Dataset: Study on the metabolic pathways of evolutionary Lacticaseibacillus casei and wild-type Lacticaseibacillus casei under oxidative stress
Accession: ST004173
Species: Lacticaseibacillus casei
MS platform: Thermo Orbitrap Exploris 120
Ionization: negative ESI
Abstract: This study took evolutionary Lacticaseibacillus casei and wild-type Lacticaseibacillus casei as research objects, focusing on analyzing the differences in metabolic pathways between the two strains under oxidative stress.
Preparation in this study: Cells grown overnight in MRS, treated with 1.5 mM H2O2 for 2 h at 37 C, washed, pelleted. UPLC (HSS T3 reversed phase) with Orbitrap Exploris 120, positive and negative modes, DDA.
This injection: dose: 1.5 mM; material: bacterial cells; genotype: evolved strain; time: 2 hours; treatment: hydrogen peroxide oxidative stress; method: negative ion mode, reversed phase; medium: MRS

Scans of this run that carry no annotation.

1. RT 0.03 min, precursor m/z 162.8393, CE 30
INTENSE: 162.8392 | FAINT: 59.0138,73.0293,74.9540,91.0554,119.0504,125.8735,127.8705

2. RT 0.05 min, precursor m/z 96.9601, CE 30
INTENSE: 78.9590,96.9603

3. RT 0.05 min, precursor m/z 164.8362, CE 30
INTENSE: 164.8362 | MODERATE: 147.0455 | FAINT: 46.9738,96.9698,118.9000,120.9157,121.0292,121.0657,136.9317

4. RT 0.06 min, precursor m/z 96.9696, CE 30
INTENSE: 78.9590,96.9696 | FAINT: 69.0349

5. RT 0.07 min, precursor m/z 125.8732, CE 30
INTENSE: 125.8734 | MODERATE: 41.9984 | FAINT: 64.9962,78.9957,82.0300

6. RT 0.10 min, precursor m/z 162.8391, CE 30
INTENSE: 162.8392 | FAINT: 74.0325,91.0552,119.0500

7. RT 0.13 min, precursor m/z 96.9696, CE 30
INTENSE: 78.9590,96.9697

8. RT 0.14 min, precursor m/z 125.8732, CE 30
INTENSE: 125.8733 | MODERATE: 41.9985 | FAINT: 82.0303

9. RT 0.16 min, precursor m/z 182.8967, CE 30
INTENSE: 94.9170,138.9068 | MODERATE: 138.9519,180.0461 | FAINT: 77.0583

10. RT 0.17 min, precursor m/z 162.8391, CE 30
INTENSE: 162.8391 | FAINT: 59.0141,73.0295,91.0553

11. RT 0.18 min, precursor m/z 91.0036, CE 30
INTENSE: 44.9982

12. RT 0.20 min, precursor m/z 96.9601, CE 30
INTENSE: 78.9590,96.9601

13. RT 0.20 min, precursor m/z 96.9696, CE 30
INTENSE: 78.9590,96.9696

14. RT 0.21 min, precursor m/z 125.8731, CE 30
INTENSE: 125.8732 | FAINT: 41.9986

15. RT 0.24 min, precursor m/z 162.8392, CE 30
INTENSE: 162.8391 | FAINT: 73.0297,91.0552

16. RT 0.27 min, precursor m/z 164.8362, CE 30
INTENSE: 164.8362 | MODERATE: 147.0459 | FAINT: 51.9844,94.0944,120.9148

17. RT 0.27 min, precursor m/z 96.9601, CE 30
INTENSE: 78.9590,96.9603

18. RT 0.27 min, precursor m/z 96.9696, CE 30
INTENSE: 78.9590,96.9697

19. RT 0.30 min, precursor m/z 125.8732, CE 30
INTENSE: 125.8733 | FAINT: 41.9985,54.0346,82.0300,98.0248,122.1604

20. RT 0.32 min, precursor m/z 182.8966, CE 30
INTENSE: 94.9170,138.9069 | MODERATE: 79.9425,138.9517

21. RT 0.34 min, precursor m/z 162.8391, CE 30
INTENSE: 162.8391 | FAINT: 73.0294,74.0327,91.0555,119.0505

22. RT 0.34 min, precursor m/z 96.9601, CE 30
INTENSE: 78.9590,96.9601

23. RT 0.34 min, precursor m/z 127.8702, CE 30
INTENSE: 127.8704 | MODERATE: 41.9984,83.0499,85.0294,86.0248,100.0403

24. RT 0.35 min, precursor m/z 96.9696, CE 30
INTENSE: 78.9590,96.9697

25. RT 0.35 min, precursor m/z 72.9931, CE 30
INTENSE: 72.9931 | MODERATE: 44.9982

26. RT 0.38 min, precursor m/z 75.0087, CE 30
INTENSE: 75.0087 | FAINT: 72.9931

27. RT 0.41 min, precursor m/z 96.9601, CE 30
INTENSE: 78.9590,96.9602

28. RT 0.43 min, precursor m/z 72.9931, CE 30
INTENSE: 72.9931 | MODERATE: 44.9982

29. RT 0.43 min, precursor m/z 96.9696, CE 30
INTENSE: 78.9590,96.9696 | FAINT: 51.9955,69.0346

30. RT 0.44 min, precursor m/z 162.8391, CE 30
INTENSE: 162.8392 | MODERATE: 73.0295,74.0327,91.0553,119.0503 | FAINT: 59.0137,95.9982,135.0314,144.1685
